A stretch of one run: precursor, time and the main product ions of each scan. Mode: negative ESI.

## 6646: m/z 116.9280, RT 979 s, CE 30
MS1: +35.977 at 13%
116.9279 100
99.9260 29
77.1921 3
81.6485 3
62.4438 3
51.3920 3
56.8944 3

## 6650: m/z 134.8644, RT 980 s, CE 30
134.8646 100
77.3642 3
113.5877 3
73.5387 3

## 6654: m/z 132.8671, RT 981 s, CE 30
132.8670 100
123.7260 4
52.8473 4
62.1047 4
110.1688 4
101.0581 3
100.3020 3
101.4757 3
53.8250 3

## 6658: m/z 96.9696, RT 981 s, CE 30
78.9591 100
96.9696 10

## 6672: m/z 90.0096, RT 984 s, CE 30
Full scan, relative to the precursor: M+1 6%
90.0098 100
80.4351 4
56.9533 4
67.3370 3
83.2380 3

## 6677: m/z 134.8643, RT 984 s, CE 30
134.8645 100
113.0888 4
118.7689 4
80.8183 3

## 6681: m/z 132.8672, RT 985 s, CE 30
132.8670 100
70.4201 4
126.1708 4
110.8384 3

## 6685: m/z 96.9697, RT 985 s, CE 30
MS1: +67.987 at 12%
78.9592 100
96.9697 9

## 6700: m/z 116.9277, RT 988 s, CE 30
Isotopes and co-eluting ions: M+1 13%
116.9277 100
99.9260 27
69.9919 3

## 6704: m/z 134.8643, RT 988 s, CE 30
134.8647 100
58.1512 3

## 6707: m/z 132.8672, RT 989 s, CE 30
132.8673 100
63.8707 3
51.3655 3
75.5282 3

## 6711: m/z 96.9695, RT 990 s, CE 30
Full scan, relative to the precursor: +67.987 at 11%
78.9591 100
96.9697 10

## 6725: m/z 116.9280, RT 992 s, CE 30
116.9279 100
99.9259 26
53.6288 4
58.3034 3
63.6163 3
78.2638 3
56.9687 3
106.7289 3
67.3421 3

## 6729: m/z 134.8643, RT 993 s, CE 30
134.8647 100
79.9609 3
54.6606 3

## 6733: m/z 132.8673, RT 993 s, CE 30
132.8671 100
82.4213 4
109.1767 3
91.6408 3
52.7812 3
50.6069 3
93.3177 3

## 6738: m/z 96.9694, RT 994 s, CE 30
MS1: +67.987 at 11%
78.9591 100
96.9696 11

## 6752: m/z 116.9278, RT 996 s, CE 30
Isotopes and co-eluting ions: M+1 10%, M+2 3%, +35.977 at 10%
116.9278 100
99.9259 26
90.0095 5
54.0725 4

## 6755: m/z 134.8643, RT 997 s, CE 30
134.8646 100
105.1268 3
126.0144 3
87.9502 3
70.8889 3

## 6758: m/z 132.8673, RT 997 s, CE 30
132.8671 100
90.1740 4
68.1456 3
76.4054 3
87.7908 3
60.2802 3

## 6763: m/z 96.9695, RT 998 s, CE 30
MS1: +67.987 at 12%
78.9590 100
96.9696 10

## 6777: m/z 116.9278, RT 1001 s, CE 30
116.9279 100
99.9259 23
73.4913 4

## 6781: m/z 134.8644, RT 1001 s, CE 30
134.8645 100
118.7485 3
65.9812 3
83.6704 3
100.7183 3
51.7780 3

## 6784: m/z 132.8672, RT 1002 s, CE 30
132.8671 100
118.1718 4
125.8253 4
87.4742 4
95.7084 3
117.0525 3
100.4170 3
108.8923 3

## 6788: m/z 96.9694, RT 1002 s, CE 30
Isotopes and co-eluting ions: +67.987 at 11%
78.9591 100
96.9695 11

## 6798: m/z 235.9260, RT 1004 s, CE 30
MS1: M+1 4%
211.3619 100
103.9195 88
102.9486 76
72.5331 62
80.5978 56
163.4690 53
64.8544 50
65.6509 49

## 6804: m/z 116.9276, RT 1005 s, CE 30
116.9278 100
99.9258 25
84.0271 4
69.9882 4

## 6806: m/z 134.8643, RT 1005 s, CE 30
134.8648 100
118.5062 3
51.7708 3
93.3324 3
128.8473 3
66.1881 3

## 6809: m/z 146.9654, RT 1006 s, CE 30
61.9881 100
102.9486 23
58.9585 14
68.9959 10

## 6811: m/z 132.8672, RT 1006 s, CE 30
132.8669 100
122.7750 3
86.3815 3

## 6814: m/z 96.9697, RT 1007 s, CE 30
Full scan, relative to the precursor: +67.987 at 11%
78.9591 100
96.9696 11

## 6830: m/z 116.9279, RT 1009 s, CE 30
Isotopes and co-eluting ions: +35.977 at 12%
116.9278 100
99.9257 26
64.9994 4
67.9039 4

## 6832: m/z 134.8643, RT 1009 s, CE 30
134.8646 100
78.2855 4
83.1552 4
59.1294 4
67.5460 3
66.8346 3
51.6749 3
54.7337 3

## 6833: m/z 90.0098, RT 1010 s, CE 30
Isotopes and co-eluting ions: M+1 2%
90.0095 100
61.9806 3
87.2036 3
52.0031 3

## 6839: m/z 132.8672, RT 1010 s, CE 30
132.8671 100
82.1814 4
60.7781 3
60.0310 3
59.0136 3

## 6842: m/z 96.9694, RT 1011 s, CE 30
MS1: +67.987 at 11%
78.9588 100
96.9693 10

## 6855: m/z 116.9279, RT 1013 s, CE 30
116.9278 100
99.9257 26
70.8425 4
59.7074 4
64.6432 3

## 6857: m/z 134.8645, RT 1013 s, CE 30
134.8646 100
53.3684 3
72.3428 3
71.9971 3

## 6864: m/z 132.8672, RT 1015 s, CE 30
132.8672 100
94.6357 4
62.5574 3
126.2158 3
62.5027 3

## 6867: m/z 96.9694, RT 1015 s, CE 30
78.9589 100
96.9694 10

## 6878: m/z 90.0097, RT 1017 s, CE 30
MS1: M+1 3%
90.0098 100
82.3963 3
73.6457 3
73.5772 3
70.9012 3

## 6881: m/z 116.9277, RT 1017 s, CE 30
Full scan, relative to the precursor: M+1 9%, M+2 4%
116.9279 100
99.9260 24
91.5439 4
75.5984 4
70.3373 4
66.4399 3

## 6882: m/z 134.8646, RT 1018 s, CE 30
134.8647 100
56.0011 3
97.9320 3
59.9215 3
50.0061 3

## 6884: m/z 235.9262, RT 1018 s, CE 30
103.9201 100
146.9389 91
82.0366 72
190.0640 70
54.0813 64

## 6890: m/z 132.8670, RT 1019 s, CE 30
132.8672 100
59.1281 3
83.6768 3

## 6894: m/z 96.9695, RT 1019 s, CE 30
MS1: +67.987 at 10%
78.9591 100
96.9695 9

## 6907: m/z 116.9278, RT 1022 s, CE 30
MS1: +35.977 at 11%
116.9278 100
99.9258 27
77.0935 3
51.5810 3

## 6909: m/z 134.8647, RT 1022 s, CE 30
134.8645 100
80.1312 4
74.3856 3
75.6049 3
99.2002 3
57.3961 3

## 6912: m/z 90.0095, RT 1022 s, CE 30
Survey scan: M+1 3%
90.0095 100
54.4154 3
59.6227 3
56.1390 3

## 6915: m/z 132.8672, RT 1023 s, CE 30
132.8671 100
72.9983 3

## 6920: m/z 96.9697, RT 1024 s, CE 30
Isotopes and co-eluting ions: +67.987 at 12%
78.9590 100
96.9695 11

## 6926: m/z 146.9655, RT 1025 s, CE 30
61.9882 100
102.9484 22
58.9586 15
82.4050 10
82.1295 10
136.7962 10
67.4876 9
50.4630 8

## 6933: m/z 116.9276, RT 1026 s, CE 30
116.9279 100
99.9258 26
80.1313 5
85.1788 4
50.2306 4
76.9744 4

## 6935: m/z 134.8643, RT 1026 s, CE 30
134.8647 100
114.0571 3
72.0634 3

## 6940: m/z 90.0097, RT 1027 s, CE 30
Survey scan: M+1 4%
90.0098 100
55.0095 3

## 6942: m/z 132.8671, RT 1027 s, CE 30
132.8672 100
82.3033 3
102.7498 3
102.3395 3

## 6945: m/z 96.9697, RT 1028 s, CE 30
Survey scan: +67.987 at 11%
78.9590 100
96.9695 10

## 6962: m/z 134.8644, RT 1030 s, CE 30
134.8647 100
66.8646 3
63.3490 3
78.0177 3

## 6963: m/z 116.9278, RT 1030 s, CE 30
116.9277 100
99.9258 25
90.0095 4
104.9852 4
73.0291 4
90.0183 4

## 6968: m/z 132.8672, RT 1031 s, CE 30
132.8671 100
78.3598 3
50.1454 3
67.4097 3

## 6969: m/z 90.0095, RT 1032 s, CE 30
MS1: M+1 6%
90.0097 100
69.8563 4
50.6676 3

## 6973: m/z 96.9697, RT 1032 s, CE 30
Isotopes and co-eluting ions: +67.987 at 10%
78.9591 100
96.9696 9

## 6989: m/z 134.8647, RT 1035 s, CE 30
134.8648 100
127.4596 4
74.2895 3
55.7794 3
109.2674 3
73.2173 3
59.5221 3

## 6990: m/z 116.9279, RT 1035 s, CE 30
116.9278 100
99.9258 25
58.5408 5
65.2658 4
102.5487 4
79.9967 4
56.6326 4

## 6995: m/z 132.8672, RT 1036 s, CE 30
132.8670 100
130.8422 3
55.6624 3
117.7408 3

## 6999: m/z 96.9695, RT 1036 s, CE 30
78.9590 100
96.9696 11

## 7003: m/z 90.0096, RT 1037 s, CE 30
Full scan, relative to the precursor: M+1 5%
90.0098 100
54.4755 3
77.3712 3
71.8261 2

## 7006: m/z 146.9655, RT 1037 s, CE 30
61.9881 100
102.9488 20
58.9588 10
123.9457 9
68.9955 9
61.0454 8

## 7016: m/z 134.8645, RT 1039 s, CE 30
134.8646 100
80.4059 3
126.4788 3
55.1654 3
53.7602 2

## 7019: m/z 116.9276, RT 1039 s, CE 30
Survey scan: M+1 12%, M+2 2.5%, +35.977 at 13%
116.9279 100
99.9258 29
77.3586 5
112.5855 4
56.4090 4

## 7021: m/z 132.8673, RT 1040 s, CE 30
132.8673 100
124.2382 3
50.7850 3

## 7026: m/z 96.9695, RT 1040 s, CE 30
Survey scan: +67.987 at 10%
78.9588 100
96.9693 10

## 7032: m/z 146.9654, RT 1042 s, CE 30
61.9881 100
102.9484 24
58.9587 13
87.9252 11
92.9365 9
110.0727 8
74.9603 8

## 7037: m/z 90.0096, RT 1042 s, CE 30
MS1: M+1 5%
90.0096 100
82.7337 5
51.1989 3
51.4878 3

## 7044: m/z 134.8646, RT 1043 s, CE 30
134.8646 100
114.4367 3
57.3693 3
66.3138 3
95.4676 3

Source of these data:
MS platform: Thermo Q Exactive HF hybrid Orbitrap
Run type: pooled QC
Sample: material: HEK cells; chromatography: HILIC; XBridge BEH Amide (100 x 2.1mm,2.5um)
Dataset: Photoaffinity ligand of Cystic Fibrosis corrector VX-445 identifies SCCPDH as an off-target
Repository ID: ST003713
